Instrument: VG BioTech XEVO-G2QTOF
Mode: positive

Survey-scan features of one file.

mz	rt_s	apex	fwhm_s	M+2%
159.967	5	4.0e2	2	-
186.955	6	9.7e2	4	-
118.943	6	4.6e2	2	-
128.946	6	4.4e2	1	-
159.967	7	4.4e2	0	-
118.942	8	5.0e2	3	-
163.938	8	5.0e2	1	-
113.961	10	5.7e2	1	-
182.985	10	6.7e2	4	-
135.945	11	8.1e2	5	-
128.953	11	5.2e2	1	-
186.956	11	9.6e2	12	-
159.968	12	3.7e2	3	-
182.984	12	5.8e2	4	-
118.942	13	5.2e2	5	-
163.940	13	4.7e2	1	-
135.948	14	5.5e2	1	-
113.963	14	4.9e2	2	-
159.962	15	4.6e2	1	-
186.950	15	5.5e2	1	-
159.966	16	4.1e2	3	-
143.958	16	4.5e2	1	-
113.963	16	6.5e2	3	-
182.984	18	5.7e2	3	-
163.938	18	3.8e2	2	-
118.942	19	4.0e2	3	-
113.966	20	3.8e2	1	-
143.956	21	3.6e2	1	-
186.952	21	6.7e2	1	-
159.967	22	3.8e2	3	-
118.941	23	3.7e2	2	-
182.986	24	5.1e2	1	-
159.964	24	3.9e2	1	-
159.968	25	4.3e2	1	-
143.959	26	3.9e2	3	-
118.943	26	5.7e2	5	-
113.961	27	4.0e2	1	-
117.935	27	4.1e2	3	-
182.985	28	6.2e2	1	-
186.952	28	4.0e2	1	-
182.987	28	5.5e2	1	-
135.947	29	6.8e2	1	-
113.966	29	3.9e2	1	-
143.960	30	4.5e2	1	-
113.962	31	6.6e2	1	-
118.939	31	3.9e2	1	-
159.967	32	5.4e2	3	-
182.984	33	5.9e2	4	-
113.963	34	7.2e2	3	-
186.956	34	8.8e2	11	-
142.961	35	3.9e2	0	-
118.940	35	4.7e2	1	-
145.930	35	3.8e2	1	-
163.939	35	4.0e2	2	-
159.966	37	3.9e2	3	-
143.958	38	4.1e2	1	-
118.942	38	4.3e2	4	-
163.938	39	4.0e2	1	-
113.963	39	6.6e2	5	-
135.945	40	7.5e2	2	-
118.941	41	4.1e2	1	-
186.958	42	4.7e2	1	-
296.945	43	6.2e2	1	-
584.912	43	3.8e2	1	-
386.923	43	8.7e2	0	-
113.007	43	5.1e2	1	-
499.906	44	4.3e2	1	-
415.874	44	3.6e2	2	-
497.903	44	6.5e2	1	-
272.942	44	5.1e2	2	-
356.934	44	5.1e2	1	-
611.893	44	6.5e2	1	-
298.942	44	7.2e2	1	-
753.874	44	4.2e2	1	-
527.901	44	6.6e2	2	-
696.873	44	3.9e2	2	-
727.865	44	3.8e2	1	-
983.817	44	3.8e2	1	-
228.967	44	9.2e2	4	-
755.865	44	4.9e2	1	-
752.860	44	3.6e2	2	-
898.836	44	4.4e2	0	-
414.873	44	3.7e2	1	-
586.883	45	5.1e2	1	-
927.330	45	4.1e2	1	-
357.936	45	3.9e2	1	-
968.833	45	3.7e2	1	-
123.040	45	3.6e2	3	-
698.883	45	6.1e2	1	-
841.855	45	5.6e2	1	-
854.853	45	4.3e2	2	-
725.880	45	4.2e2	1	-
925.837	45	4.1e2	1	-
140.960	45	3.7e2	1	-
240.952	45	7.9e2	2	-
413.921	45	7.8e2	3	-
470.911	45	5.5e2	1	-
186.955	45	4.4e2	1	-
913.836	45	3.8e2	3	-
585.891	45	9.7e2	1	24
288.956	45	9.0e2	2	-
228.971	45	8.8e2	2	-
271.948	45	9.6e2	3	-
840.854	45	5.2e2	0	-
813.853	45	4.7e2	1	-
970.331	45	4.1e2	1	-
298.942	45	9.6e2	3	-
527.905	45	9.5e2	3	-
158.011	45	7.2e2	1	-
644.873	45	6.8e2	1	-
356.929	45	6.7e2	2	-
387.927	45	4.7e2	4	-
453.894	45	4.0e2	2	-
870.849	45	7.3e2	1	-
699.867	45	4.7e2	2	-
839.858	45	3.6e2	2	-
157.015	45	8.0e2	5	-
74.033	45	4.9e2	2	-
615.886	45	4.6e2	3	-
423.947	45	4.3e2	1	-
272.944	45	7.4e2	2	-
585.902	45	6.6e2	1	-
538.891	45	6.0e2	2	-
752.870	45	4.9e2	3	-
983.830	45	4.8e2	1	-
725.862	45	4.7e2	2	-
266.018	45	4.5e2	3	-
536.884	45	4.0e2	2	-
83.037	45	3.6e2	4	-
614.891	46	8.0e2	2	-
297.944	46	7.9e2	4	-
316.952	46	6.2e2	4	-
812.352	46	4.6e2	3	-
231.924	46	4.6e2	3	-
855.835	46	4.0e2	1	-
500.915	46	3.6e2	1	-
227.986	46	9.9e2	4	-
451.908	46	9.5e2	2	-
113.009	46	8.1e2	2	-
240.956	46	6.8e2	1	-
753.867	46	6.5e2	2	-
697.876	46	6.3e2	3	-
586.891	46	5.7e2	3	-
756.866	46	5.5e2	2	-
984.823	46	5.3e2	2	-
841.840	46	4.6e2	2	-
1012.819	46	3.8e2	2	-
783.861	46	3.6e2	1	-
66.019	46	9.6e2	4	-
698.873	46	7.0e2	3	-
469.915	46	6.1e2	4	-
726.864	46	6.0e2	3	-
867.834	46	5.5e2	2	-
315.955	46	5.2e2	4	-
927.827	46	4.9e2	1	-
425.952	46	4.5e2	3	-
912.833	46	4.1e2	1	-
172.977	46	3.6e2	3	-
451.902	46	1.1e3	4	-
468.919	46	9.2e2	2	-
869.846	46	8.2e2	3	-
812.855	46	7.7e2	1	-
140.962	46	5.9e2	3	-
668.888	46	4.2e2	1	-
74.531	46	4.0e2	3	-
684.374	46	3.9e2	2	-
309.975	46	3.7e2	1	-
854.826	46	3.6e2	1	-
288.956	46	8.9e2	2	-
243.001	46	8.7e2	4	-
107.001	46	6.9e2	3	-
242.951	46	4.8e2	3	-
337.969	46	4.4e2	3	-
241.954	46	4.1e2	2	-
798.862	46	4.0e2	3	-
230.966	46	3.6e2	3	-
499.905	46	6.6e2	1	-
842.844	46	6.2e2	3	-
423.954	46	5.7e2	1	-
413.881	46	4.5e2	1	-
927.347	46	4.2e2	2	-
926.324	46	4.1e2	2	-
357.932	46	3.9e2	2	-
854.339	46	3.6e2	2	-
754.864	46	9.9e2	3	-
614.884	46	8.6e2	1	-
355.938	46	8.2e2	3	-
453.908	46	7.1e2	2	-
696.876	46	6.4e2	1	-
1097.803	46	4.9e2	1	-
583.395	46	4.2e2	1	-
669.878	46	3.6e2	3	-
355.932	46	8.3e2	1	-
127.024	46	4.9e2	1	-
537.892	46	4.5e2	3	-
811.856	46	4.4e2	2	-
540.886	46	4.1e2	2	-
70.977	46	3.9e2	1	-
983.810	46	3.8e2	1	-
983.329	46	3.7e2	1	-
670.882	46	3.6e2	2	-
106.004	46	8.0e2	3	-
287.960	46	6.6e2	5	-
727.870	46	5.4e2	1	-
870.855	46	4.9e2	2	-
556.895	46	4.7e2	1	-
869.349	46	4.7e2	3	-
536.890	46	4.2e2	1	-
309.980	46	3.9e2	1	-
856.840	46	3.7e2	2	-
354.939	47	1.0e3	1	-
107.001	47	7.3e2	1	-
840.844	47	6.1e2	2	-
423.960	47	5.5e2	2	-
536.880	47	5.2e2	2	-
797.856	47	5.0e2	1	-
454.903	47	4.9e2	3	-
867.844	47	4.7e2	3	-
698.889	47	4.6e2	1	-
927.331	47	4.0e2	2	-
254.939	47	3.7e2	1	-
500.904	47	4.7e2	4	-
100.024	47	4.6e2	4	-
231.928	47	4.0e2	1	-
337.975	47	3.7e2	1	-
74.030	47	3.6e2	1	-
468.913	47	1.0e3	3	-
411.930	47	8.3e2	1	-
497.905	47	6.9e2	1	-
528.901	47	5.2e2	4	-
927.819	47	4.8e2	1	-
198.939	47	4.6e2	1	-
810.855	47	3.9e2	1	-
855.346	47	3.7e2	1	-
868.846	47	9.1e2	3	-
356.932	47	8.1e2	1	-
271.948	47	8.0e2	1	-
453.902	47	7.0e2	3	-
926.828	47	5.3e2	1	-
228.971	47	6.0e2	1	-
240.951	47	5.3e2	1	-
538.878	47	3.9e2	1	-
146.165	48	7.3e2	2	-
436.854	48	6.5e2	1	-
266.925	48	4.8e2	1	-
418.871	48	3.9e2	1	-
434.846	48	9.7e2	1	-
502.831	48	8.0e2	1	-
504.838	48	7.2e2	1	-
604.767	48	4.9e2	1	-
602.774	48	6.4e2	1	-
405.826	48	3.7e2	1	-
324.863	48	9.7e2	1	-
474.811	48	7.9e2	1	-
558.778	48	4.6e2	1	-
388.854	48	1.0e3	1	-
474.803	48	6.3e2	1	-
640.742	49	6.1e2	1	-
724.693	49	5.1e2	1	-
574.756	49	4.3e2	1	-
656.711	49	7.1e2	1	55
489.786	49	4.8e2	1	-
808.661	49	4.5e2	1	-
572.741	49	6.8e2	1	-
892.621	49	3.9e2	1	-
642.733	49	3.7e2	1	-
726.692	49	3.7e2	1	-
740.670	49	3.7e2	1	-
512.778	49	3.8e2	1	-
946.585	49	3.7e2	1	-
512.783	49	6.1e2	1	-
258.898	49	5.2e2	2	-
360.832	49	5.2e2	2	-
192.909	49	5.0e2	1	-
880.584	49	5.0e2	1	-
530.752	49	4.8e2	1	-
628.693	49	9.0e2	1	-
862.607	49	8.6e2	2	-
612.717	49	6.8e2	2	-
878.581	49	6.7e2	1	-
778.632	49	5.3e2	1	-
594.744	49	5.2e2	1	-
946.563	49	5.1e2	1	-
696.672	49	5.1e2	1	-
1032.526	49	4.1e2	1	-
426.820	49	9.6e2	1	-
864.603	49	5.5e2	1	-
678.707	49	5.0e2	1	-
948.581	49	4.9e2	1	-
846.632	49	4.6e2	1	-
964.544	49	4.9e2	1	-
1048.507	49	4.1e2	1	-
762.673	49	4.1e2	1	-
678.695	49	3.6e2	1	-
462.768	50	8.2e2	1	-
862.590	50	6.0e2	1	-
878.561	50	4.3e2	1	-
880.565	50	4.3e2	1	-
1030.531	50	6.1e2	1	-
712.653	50	5.8e2	1	-
946.549	50	5.0e2	1	95
932.576	50	4.7e2	1	-
962.527	50	4.6e2	1	-
780.637	50	3.8e2	1	-
710.653	50	9.5e2	1	-
296.803	50	8.7e2	2	-
632.656	50	8.0e2	1	-
376.805	50	6.9e2	2	-
543.734	50	5.9e2	1	-
426.825	50	5.6e2	1	-
778.642	50	5.6e2	1	-
1118.474	50	3.9e2	1	-
210.883	50	5.0e2	2	-
488.794	50	4.3e2	1	-
382.759	50	4.2e2	1	-
634.645	50	3.9e2	1	-
954.526	50	3.6e2	1	-
464.720	50	3.7e2	1	-
632.645	50	4.8e2	1	-
616.663	50	4.4e2	1	-
694.666	50	3.6e2	1	-
616.673	50	4.7e2	1	-
710.663	50	4.0e2	1	-
448.750	50	9.5e2	1	-
292.932	50	8.2e2	1	-
465.044	50	6.5e2	1	-
364.791	50	6.2e2	2	-
376.897	50	4.6e2	1	-
618.669	50	4.6e2	1	-
450.735	50	4.2e2	1	-
548.689	50	4.1e2	1	-
448.742	50	1.1e3	1	-
450.743	50	7.3e2	1	-
306.950	51	7.5e2	1	-
390.907	51	5.9e2	1	-
266.840	51	5.4e2	1	-
196.858	51	5.2e2	1	-
536.705	51	3.8e2	1	-
198.855	51	3.8e2	1	-
524.679	51	6.0e2	0	-
247.916	51	5.6e2	1	-
210.971	51	5.7e2	1	-
270.790	51	5.3e2	0	-
247.912	51	6.4e2	1	-
321.848	51	3.9e2	1	-
286.777	51	6.0e2	1	-
133.060	51	7.9e2	2	-
167.022	51	6.9e2	1	-
209.956	51	5.9e2	1	-
196.869	51	5.1e2	1	-
175.118	51	5.0e2	1	-
262.762	51	4.4e2	1	-
171.017	51	6.6e2	1	-
309.057	51	8.4e2	2	-
455.013	51	4.3e2	1	-
304.148	51	4.2e2	1	-
81.033	52	5.8e2	1	-
223.971	52	5.9e2	2	-
116.034	52	4.2e2	1	-
181.070	52	6.8e2	2	-
365.106	52	5.6e2	1	-
162.110	52	5.3e2	0	-
131.052	52	1.0e3	3	-
235.022	52	3.8e2	1	-
149.063	53	9.0e2	2	-
258.109	53	8.3e2	1	-
120.065	53	3.9e2	1	-
102.055	53	1.0e3	3	-
279.047	53	8.2e2	3	-
163.061	53	4.7e2	3	-
251.032	53	3.7e2	2	-
159.076	53	6.2e2	2	-
222.018	53	4.1e2	1	-
722.236	53	4.4e2	1	-
233.063	54	9.6e2	3	-
130.967	54	3.6e2	1	-
357.024	54	4.4e2	2	-
149.044	54	4.1e2	3	-
251.038	54	5.7e2	0	-
294.005	54	4.7e2	1	-
221.026	54	3.6e2	1	-
173.020	54	4.5e2	2	-
305.967	54	6.7e2	1	-
247.057	54	9.8e2	3	-
324.014	54	8.6e2	2	-
233.982	54	4.2e2	2	-
189.123	54	4.0e2	2	-
146.117	54	6.1e2	2	-
130.966	55	6.7e2	2	-
132.102	55	5.4e2	2	-
128.950	55	4.3e2	2	-
117.055	55	3.6e2	1	-
305.971	55	5.6e2	1	-
323.976	55	4.9e2	1	-
158.961	55	4.2e2	2	-
129.058	55	4.8e2	1	-
132.099	55	4.8e2	1	-
338.029	55	3.8e2	1	-
369.909	55	3.7e2	1	-
307.042	55	8.0e2	1	-
